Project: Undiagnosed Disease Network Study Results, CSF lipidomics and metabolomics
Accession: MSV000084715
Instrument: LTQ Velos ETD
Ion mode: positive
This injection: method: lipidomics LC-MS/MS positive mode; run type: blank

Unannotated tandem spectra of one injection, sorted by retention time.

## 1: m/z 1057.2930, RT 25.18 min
ProductMz	281.0940	282.0738	283.0821	355.0670	356.1508	357.1499	358.1521	429.1717	430.1948	431.1752	503.0552	504.0711	505.1985	1040.3135
abundance	69	39	32	89	100	81	33	57	32	56	35	32	48	36

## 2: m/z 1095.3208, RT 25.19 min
ProductMz	1048.4833	1050.1033	1054.6862	1072.6221	1075.5493	1078.0219	1078.8760	1081.9282	1090.4724	1091.4406
abundance	12	22	11	54	59	100	52	13	32	20

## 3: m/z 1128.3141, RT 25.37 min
ProductMz	147.0655	149.0445	207.0324	221.0842	225.0428	281.0510	285.0090	299.0620	341.0175	342.0182	355.0696	356.0706	359.0275	415.0369
abundance	23	55	27	100	54	97	27	31	82	27	65	36	34	25

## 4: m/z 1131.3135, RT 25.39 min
ProductMz	281.0288	282.0211	341.0119	342.0240	355.0722	356.0712	357.0461	429.0994	430.0786	431.0578	432.0423	504.0911	505.1089	1114.0682
abundance	38	20	35	24	100	74	61	93	89	81	37	26	23	43

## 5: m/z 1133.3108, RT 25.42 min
ProductMz	281.0772	343.0338	355.0707	356.0771	357.0790	358.1016	429.0876	430.0784	431.1249	432.0892	433.0947	505.1176	506.0900	1116.3333
abundance	24	26	52	59	82	47	51	71	100	74	32	25	23	42

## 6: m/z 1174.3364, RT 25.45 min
ProductMz	595.1837	1085.0190	1085.9844	1088.6163	1116.4731	1117.5187	1118.6449	1120.7570	1125.5991	1131.6045	1142.5266	1143.6464	1158.7054	1160.7913
abundance	26	53	79	54	21	100	23	22	46	15	27	42	25	31

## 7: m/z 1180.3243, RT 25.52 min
ProductMz	642.2872	883.1165	1024.9308	1048.6984	1120.8591	1126.5522	1127.5729	1134.5702	1135.8765	1139.5115	1149.7134	1156.5164	1162.3326	1171.8805
abundance	10	14	10	30	15	11	16	29	10	13	11	10	100	11

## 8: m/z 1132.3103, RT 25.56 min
ProductMz	266.9449	340.9970	343.0904	355.0716	356.1096	357.0841	359.1425	429.1853	430.1210	431.1387	432.1076	505.1716	1114.6824	1115.4471
abundance	23	31	24	84	45	77	29	71	64	100	29	38	26	44

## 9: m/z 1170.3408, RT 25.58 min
ProductMz	1039.0940	1110.9663	1113.8329	1115.6630	1116.8551	1122.4684	1127.5575	1130.7240	1135.0647	1140.6194	1142.8961	1152.8871	1157.7299	1162.5579
abundance	19	16	38	21	42	100	62	32	58	34	43	52	19	27

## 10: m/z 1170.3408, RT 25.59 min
ProductMz	371.3222	970.8479	1052.8115	1095.1396	1126.7266	1127.6364	1131.1257	1135.6467	1142.0548	1147.9633	1152.9513	1156.7921	1158.6230	1159.4817
abundance	58	100	47	70	33	29	56	82	36	75	47	54	52	83

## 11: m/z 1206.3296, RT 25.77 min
ProductMz	147.0652	149.0447	221.0841	225.0423	281.0508	282.0504	283.0474	285.0091	299.0620	341.0176	342.0182	343.0140	355.0691	357.0658
abundance	44	74	100	61	90	38	41	33	36	59	32	42	48	37

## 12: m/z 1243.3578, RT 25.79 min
ProductMz	720.7383	1184.6216	1187.4869	1189.5773	1193.3759	1199.5184	1213.6340	1216.4369	1220.5060	1224.8129	1225.8508	1236.5385
abundance	14	8	7	20	18	7	5	41	9	100	21	11

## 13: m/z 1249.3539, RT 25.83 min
ProductMz	804.9626	1027.0184	1086.9163	1160.9269	1191.6923	1195.7046	1200.2992	1209.0630	1209.7302	1223.9673	1226.3080	1232.7653	1234.4692	1245.3950
abundance	68	59	63	67	49	60	40	59	100	59	54	66	42	49

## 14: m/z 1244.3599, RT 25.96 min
ProductMz	902.7505	1191.0063	1195.2017	1203.5341	1205.6459	1207.5739	1208.7621	1213.7689	1215.5786	1227.0394	1231.4155	1232.3617	1236.3318	1237.4982
abundance	22	26	25	35	26	79	36	31	43	100	35	22	33	25

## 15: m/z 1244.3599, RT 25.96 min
ProductMz	1189.3324	1189.9382	1191.1008	1198.8820	1202.5861	1204.4769	1206.7180	1207.5245	1208.7625	1221.4523	1223.5941	1224.2156	1226.1525	1227.1013
abundance	20	4	4	25	4	5	5	7	7	6	6	5	100	49

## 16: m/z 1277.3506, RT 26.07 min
ProductMz	147.0651	149.0448	207.0320	221.0840	225.0427	266.9987	281.0510	285.0096	299.0616	341.0178	342.0182	355.0699	359.0286	415.0348
abundance	33	69	32	99	59	33	100	36	48	75	28	76	30	28

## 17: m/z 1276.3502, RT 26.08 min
ProductMz	266.9322	280.9650	298.9498	324.9294	326.9169	340.9513	354.9979	358.9109	369.0667	414.9969	429.0347	503.0130	577.0239	1259.1321
abundance	8	39	6	13	7	32	100	5	6	9	98	56	7	12

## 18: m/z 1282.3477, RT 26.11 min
ProductMz	281.1014	282.9928	343.0451	355.0980	356.0303	357.0225	358.0471	429.1004	430.0314	431.0500	432.1033	433.0255	505.1447	1265.1886
abundance	43	36	34	60	61	100	46	37	64	78	50	38	45	58

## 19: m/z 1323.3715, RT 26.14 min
ProductMz	401.1517	745.1279	1086.4116	1263.6327	1267.4091	1275.4573	1277.4680	1281.4745	1282.5839	1289.1875	1290.1478	1295.6895	1301.7118	1307.2363
abundance	40	28	45	100	26	32	34	20	16	25	57	58	46	29

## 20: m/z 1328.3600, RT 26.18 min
ProductMz	1174.0670	1197.1843	1241.4819	1243.6403	1279.5455	1283.6327	1287.4404	1290.5436	1292.8677	1299.2267	1303.6775	1305.9745	1319.7504	1326.5706
abundance	31	43	97	29	49	37	48	44	82	100	75	42	35	64

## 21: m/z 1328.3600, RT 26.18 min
ProductMz	1074.4921	1184.0476	1188.3799	1203.9513	1239.7889	1247.6740	1261.5531	1271.0104	1279.7351	1285.3497	1306.4473	1310.9786	1312.3141	1320.6473
abundance	27	41	28	66	29	21	20	100	23	31	28	37	22	26

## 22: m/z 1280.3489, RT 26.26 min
ProductMz	281.0333	341.0151	341.9714	355.1334	356.0772	357.0730	429.1392	430.0747	431.1049	432.1546	503.2751	504.1652	505.2645	1263.2157
abundance	28	31	36	91	51	100	70	65	69	27	53	34	78	44

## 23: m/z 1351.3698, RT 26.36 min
ProductMz	147.0657	149.0448	207.0316	221.0842	225.0428	266.9987	281.0505	282.0513	285.0092	299.0618	341.0174	355.0700	356.0707	359.0285
abundance	26	69	34	85	57	26	100	20	34	39	69	55	21	37

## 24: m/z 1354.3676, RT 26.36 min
ProductMz	147.0657	149.0448	207.0325	221.0842	222.0850	225.0430	281.0509	282.0513	283.0484	299.0611	341.0175	342.0187	355.0705	359.0277
abundance	42	78	40	100	36	69	97	46	39	43	68	34	55	32

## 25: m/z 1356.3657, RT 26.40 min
ProductMz	340.9771	343.1055	355.0994	356.1299	357.0129	358.0381	359.0237	429.0728	430.0508	431.0797	432.0338	433.0108	505.0513	506.0602
abundance	30	36	67	50	69	29	27	57	55	100	40	31	30	25

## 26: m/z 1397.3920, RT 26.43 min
ProductMz	355.4310	356.3931	623.4794	1051.0896	1144.7977	1175.3820	1309.2476	1339.5752	1342.7485	1346.9553	1362.0289	1367.2162	1378.9980	1387.2970
abundance	41	49	27	48	33	100	47	68	79	37	40	81	62	32

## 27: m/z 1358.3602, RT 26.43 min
ProductMz	355.0125	356.0585	357.0641	358.0401	359.0138	429.1170	430.0298	431.0447	432.1134	433.1174	505.0628	506.0879	507.1391	1340.9568
abundance	30	43	56	48	48	42	26	100	67	53	34	27	36	49

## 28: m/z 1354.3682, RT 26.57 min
ProductMz	340.9908	341.9658	343.0713	355.0952	356.0370	357.0291	358.0428	429.0831	430.0873	431.1151	432.0526	503.0064	504.1143	505.1436
abundance	34	19	30	99	57	66	18	100	74	83	24	36	28	40

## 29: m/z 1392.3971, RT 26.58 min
ProductMz	1167.5410	1169.1575	1181.2710	1327.1461	1329.9758	1332.8158	1339.9116	1340.6223	1343.5137	1356.7201	1360.8977	1375.8992	1378.1129	1386.3389
abundance	13	14	20	21	12	22	19	16	17	11	12	100	11	13

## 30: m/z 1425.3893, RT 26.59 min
ProductMz	147.0653	149.0447	207.0324	221.0842	225.0429	266.9990	281.0510	282.0511	285.0092	299.0617	341.0179	342.0183	355.0699	359.0283
abundance	30	60	39	100	61	34	97	22	33	45	65	22	46	36

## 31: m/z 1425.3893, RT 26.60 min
ProductMz	147.0652	149.0446	207.0321	221.0840	225.0427	266.9987	281.0508	282.0518	285.0094	299.0615	341.0172	342.0172	355.0697	359.0284
abundance	32	66	35	98	62	33	100	22	38	48	69	23	57	35

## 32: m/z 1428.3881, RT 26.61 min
ProductMz	327.0246	341.0146	342.0050	343.0148	355.0333	356.0628	357.0436	429.0663	430.0969	431.0590	432.0478	503.0660	504.0912	505.0633
abundance	19	44	23	25	84	48	48	100	74	70	28	43	35	45

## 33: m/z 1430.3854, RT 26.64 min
ProductMz	341.0719	342.2172	343.0186	355.0822	356.0997	357.0733	429.0851	430.0577	431.0767	432.1161	433.1150	503.0709	505.1475	1430.3760
abundance	2	2	3	4	3	6	5	6	7	3	2	2	4	100

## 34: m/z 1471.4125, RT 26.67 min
ProductMz	577.9891	1407.9497	1411.0847	1412.8704	1417.4392	1435.3580	1442.0522	1445.4921	1447.1904	1450.4677	1453.2664	1454.7070	1458.6406	1471.4174
abundance	20	27	16	22	27	29	14	18	26	20	31	29	25	100

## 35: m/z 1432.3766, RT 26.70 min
ProductMz	327.0479	343.1081	355.2271	356.1201	357.0339	358.1652	359.1377	429.0345	430.1478	431.2127	432.2386	433.0892	505.1077	506.1381
abundance	35	44	39	39	100	42	35	50	68	86	49	46	35	36

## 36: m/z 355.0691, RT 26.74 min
ProductMz	267.0056	269.0193	284.9938	295.1724	337.3488	339.0470
abundance	100	5	23	4	4	7

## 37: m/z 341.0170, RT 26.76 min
ProductMz	109.0911	123.1383	125.0901	137.0256	211.1871	267.1104	280.7140	284.1736	285.2562	299.2537	322.2204	323.2779	324.9865	325.9666
abundance	15	6	5	7	4	17	7	5	24	9	5	26	100	48

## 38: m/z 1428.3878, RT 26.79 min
ProductMz	325.0169	340.9487	341.9673	343.0264	355.0701	356.0110	357.0398	429.1003	430.0577	431.0487	432.1415	503.2368	504.1298	505.0923
abundance	26	31	26	25	67	36	54	93	76	100	24	33	57	31

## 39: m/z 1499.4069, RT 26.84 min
ProductMz	147.0652	149.0447	207.0318	221.0839	225.0424	266.9987	281.0508	282.0507	285.0090	299.0616	341.0172	342.0162	355.0700	359.0274
abundance	33	62	37	83	59	33	100	24	34	47	67	22	53	31

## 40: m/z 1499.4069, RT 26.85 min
ProductMz	147.0650	149.0448	207.0321	221.0842	225.0426	266.9985	281.0510	285.0093	299.0616	326.9663	341.0182	355.0691	359.0285	400.9828
abundance	20	56	37	87	75	39	100	29	45	21	67	46	40	24

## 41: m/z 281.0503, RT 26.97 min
ProductMz	141.1078	149.1340	150.0092	168.9627	193.1057	197.1917	205.1046	206.1151	207.0251	239.1674	245.2995	246.0922	252.9883	264.3152
abundance	7	6	9	6	17	5	31	27	100	5	17	7	8	35

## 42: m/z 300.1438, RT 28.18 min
ProductMz	70.9263	142.1202	186.1668	189.2379	210.2455	213.0135	239.8006	241.1055	245.0725	252.1628	256.0841	272.1018	282.1582	283.1583
abundance	10	12	11	7	15	8	28	7	56	9	11	20	79	100

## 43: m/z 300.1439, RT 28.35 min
ProductMz	95.1074	135.1021	168.0443	182.1923	214.1102	243.2622	244.8772	262.0586	282.2047	283.2495	285.9896
abundance	20	14	16	8	18	11	77	14	100	81	5

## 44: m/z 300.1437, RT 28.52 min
ProductMz	86.1218	168.1053	171.0178	189.0230	197.1615	202.1749	225.2762	245.0580	255.1268	269.1202	282.1742	283.2359
abundance	16	15	32	21	17	21	37	95	7	84	82	100

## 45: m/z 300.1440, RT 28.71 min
ProductMz	99.0983	182.1527	203.1707	207.2595	212.2056	242.9874	255.0367	257.9948	259.2811	263.8870	272.3350	282.1906	283.1109
abundance	64	68	49	67	43	100	31	57	28	9	17	91	76

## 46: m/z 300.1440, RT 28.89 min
ProductMz	154.1423	188.1957	188.8175	212.1958	213.0618	215.0774	240.2195	242.1459	245.1645	253.9771	255.0575	272.1028	282.1654
abundance	20	8	47	18	40	16	17	12	100	22	12	25	18

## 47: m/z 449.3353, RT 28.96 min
ProductMz	141.1454	142.1410	143.1200	150.0772	289.1905	290.1827	291.1923	308.2947	309.1902	389.0675	391.0799	392.1446	431.3688	432.4778
abundance	72	69	14	7	38	100	68	20	15	9	11	8	16	14

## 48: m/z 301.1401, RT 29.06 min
ProductMz	245.1550	273.2619	283.1867
abundance	100	30	35

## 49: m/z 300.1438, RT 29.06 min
ProductMz	175.1609	178.2123	179.0718	227.1518	239.0753	240.1598	241.2033	243.1042	245.0971	253.2526	264.2510	281.3112	282.1248	283.2919
abundance	62	25	6	10	48	16	28	18	85	24	40	15	38	100

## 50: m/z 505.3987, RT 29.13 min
ProductMz	281.9661	329.7599	389.9105	420.6885	445.1797	447.2286	448.1970	449.2970	463.0889	471.1831	487.4199	488.4276	497.0010	497.7809
abundance	20	18	27	19	44	86	44	43	30	31	77	92	100	18

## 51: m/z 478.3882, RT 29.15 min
ProductMz	279.1667	295.7235	405.1599	416.2783	418.2845	419.1952	420.3693	421.3454	433.3020	442.4412	443.3885	447.2870	460.2103	461.3082
abundance	11	11	11	15	34	30	38	27	13	18	11	49	100	58

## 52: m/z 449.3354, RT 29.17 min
ProductMz	141.1115	142.1277	143.1210	289.0898	290.1262	291.1912	308.2540	309.2630	342.9963	365.0068	391.1855	412.9257	431.3279	432.4634
abundance	91	69	28	37	95	100	41	49	7	6	13	6	17	8

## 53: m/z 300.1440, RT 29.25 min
ProductMz	99.0512	104.9724	130.0866	138.1217	153.9330	180.1741	226.2085	240.1622	243.2043	244.2162	245.0182	269.1830	282.0019	283.0500
abundance	54	31	9	30	31	27	11	25	21	21	9	31	27	100

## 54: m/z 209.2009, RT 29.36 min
ProductMz	100.1174	139.1004	149.0070	152.1822	163.1687	167.0986	182.1883	191.0179	192.1453
abundance	11	33	100	3	3	64	45	90	2

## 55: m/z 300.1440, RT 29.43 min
ProductMz	134.0032	141.0952	168.0997	171.0807	183.9426	195.9421	212.1719	218.0186	240.1725	244.2903	245.1391	258.8625	281.3095	283.2928
abundance	34	12	14	38	11	8	40	18	25	14	100	20	90	95

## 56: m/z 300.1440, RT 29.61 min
ProductMz	160.1139	167.9552	179.0555	184.1295	195.0534	197.2096	199.1741	205.1507	244.1190	245.1747	258.2752	282.0673	283.0518	284.3271
abundance	51	75	38	42	57	51	35	27	28	100	45	86	33	27

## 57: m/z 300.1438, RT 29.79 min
ProductMz	107.8670	152.1566	201.1777	245.1463	282.2080
abundance	18	35	10	18	100

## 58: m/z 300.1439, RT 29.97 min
ProductMz	147.1608	170.0264	177.0853	195.1055	241.0424	242.0150	243.2579	245.1886	283.3433	284.1822
abundance	9	43	10	12	51	29	14	80	100	45

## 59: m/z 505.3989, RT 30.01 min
ProductMz	253.2129	386.8873	388.2516	389.1469	420.0337	420.9962	445.2895	445.9884	447.1831	461.5229	463.2311	487.4756	488.3670	497.1500
abundance	34	32	35	21	19	28	57	34	42	22	24	100	64	98

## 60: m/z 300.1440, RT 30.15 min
ProductMz	117.0223	167.9704	171.0174	197.1485	208.1920	245.1160	256.2657	282.3399
abundance	10	28	23	41	22	100	83	100
